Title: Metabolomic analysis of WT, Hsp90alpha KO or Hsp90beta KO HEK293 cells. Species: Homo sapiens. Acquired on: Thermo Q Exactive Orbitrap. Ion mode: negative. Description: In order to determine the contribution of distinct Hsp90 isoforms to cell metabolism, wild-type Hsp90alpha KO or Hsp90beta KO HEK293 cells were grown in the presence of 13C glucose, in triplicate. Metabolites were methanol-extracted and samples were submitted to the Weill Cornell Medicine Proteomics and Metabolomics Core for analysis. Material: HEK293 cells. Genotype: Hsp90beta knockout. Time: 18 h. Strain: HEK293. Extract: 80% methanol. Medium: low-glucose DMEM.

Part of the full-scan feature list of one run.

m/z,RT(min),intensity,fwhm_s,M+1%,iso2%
228.051,13.77,1.1e5,15,-,-
619.953,13.77,6.3e4,18,-,-
104.757,13.77,4.6e4,11,-,-
521.970,13.77,4.4e4,19,-,-
78.794,13.77,3.3e4,14,-,-
76.269,13.77,3.3e4,8,-,-
181.062,13.77,3.1e4,25,-,-
758.123,13.77,2.9e4,9,-,-
509.591,13.77,2.6e4,9,-,-
267.858,13.77,2.6e4,8,-,-
807.113,13.79,1.9e5,18,35,-
158.082,13.79,1.8e5,65,-,-
202.072,13.79,1.3e5,16,-,-
272.000,13.79,1.1e5,16,-,-
753.099,13.79,3.9e4,18,-,-
304.061,13.79,3.8e4,9,-,-
211.134,13.79,3.1e4,236,-,-
153.056,13.79,2.9e4,223,-,-
152.789,13.79,2.8e4,9,-,-
190.036,13.81,1.4e5,11,-,-
829.095,13.81,1.3e5,21,30,-
209.030,13.81,4.9e4,31,-,-
119.031,13.81,4.7e4,96,-,-
317.099,13.81,4.2e4,9,-,-
733.115,13.81,3.0e4,11,-,-
333.029,13.81,2.8e4,11,-,-
731.114,13.83,2.2e5,19,-,-
818.103,13.83,4.1e4,11,-,-
376.060,13.83,3.6e4,10,-,-
633.133,13.85,2.7e5,19,29,13
374.555,13.85,4.4e4,25,-,-
927.076,13.85,4.3e4,27,-,-
432.055,13.85,3.4e4,13,-,-
147.049,13.85,2.8e4,10,-,-
769.113,13.85,2.7e4,6,-,-
195.041,13.85,2.5e4,28,-,-
435.065,13.87,4.1e4,11,-,-
128.031,13.87,3.5e4,89,-,-
153.067,13.87,2.7e4,14,-,-
156.982,13.90,3.2e5,14,-,-
423.065,13.90,8.8e4,13,33,-
456.689,13.90,4.3e4,15,-,-
163.051,13.90,2.7e4,33,-,-
154.975,13.92,2.0e5,13,-,-
345.985,13.92,6.1e4,9,-,-
343.978,13.92,5.4e4,8,-,-
156.912,13.92,5.4e4,11,-,-
405.931,13.92,4.0e4,14,-,-
100.040,13.92,3.7e4,228,-,-
128.040,13.92,3.2e4,13,-,-
209.978,13.92,3.1e4,9,-,-
166.994,13.92,3.0e4,24,-,-
373.989,13.94,2.8e5,10,-,-
370.979,13.94,1.0e5,10,-,-
287.921,13.94,7.2e4,17,-,-
190.000,13.94,5.9e4,11,-,-
328.081,13.94,4.7e4,13,-,-
342.975,13.94,4.6e4,9,-,-
252.952,13.94,4.5e4,11,-,-
851.080,13.94,3.2e4,18,-,-
149.036,13.94,2.8e4,24,-,-
304.944,13.94,2.8e4,13,-,-
376.999,13.96,1.6e5,11,-,-
254.959,13.96,1.1e5,22,-,-
149.009,13.96,5.9e4,17,-,-
383.950,13.96,5.9e4,18,-,-
284.911,13.96,5.0e4,15,-,-
380.940,13.96,4.8e4,14,-,-
307.955,13.96,4.4e4,15,-,-
308.057,13.96,4.4e4,42,-,-
306.024,13.96,3.7e4,11,-,-
274.913,13.96,2.8e4,27,-,-
338.989,13.98,3.1e5,27,9,-
412.882,13.98,3.0e5,30,-,-
465.982,13.98,8.2e4,15,-,-
402.921,13.98,3.1e4,12,-,-
344.005,14.00,4.4e4,27,-,-
119.032,14.00,4.2e4,52,-,-
168.067,14.00,3.4e4,240,-,-
236.023,14.02,1.6e5,13,-,-
532.843,14.02,7.5e4,27,-,-
461.072,14.02,7.1e4,12,-,-
273.483,14.02,5.1e4,12,-,-
459.066,14.02,5.0e4,12,-,-
173.057,14.02,3.1e4,23,-,-
148.040,14.02,2.7e4,15,-,-
195.008,14.04,1.0e5,13,-,-
593.095,14.04,5.8e4,13,-,-
154.034,14.04,2.7e4,41,-,-
599.114,14.04,2.5e4,10,-,-
155.046,14.07,1.4e5,327,-,-
588.078,14.07,1.0e5,17,-,-
594.098,14.07,7.1e4,14,-,-
165.041,14.07,4.5e4,154,-,-
442.986,14.07,4.0e4,22,-,-
334.880,14.07,3.8e4,24,-,-
119.039,14.07,3.7e4,26,-,-
201.113,14.07,3.6e4,232,-,-
169.098,14.07,2.9e4,28,-,-
788.268,14.07,2.8e4,22,-,-
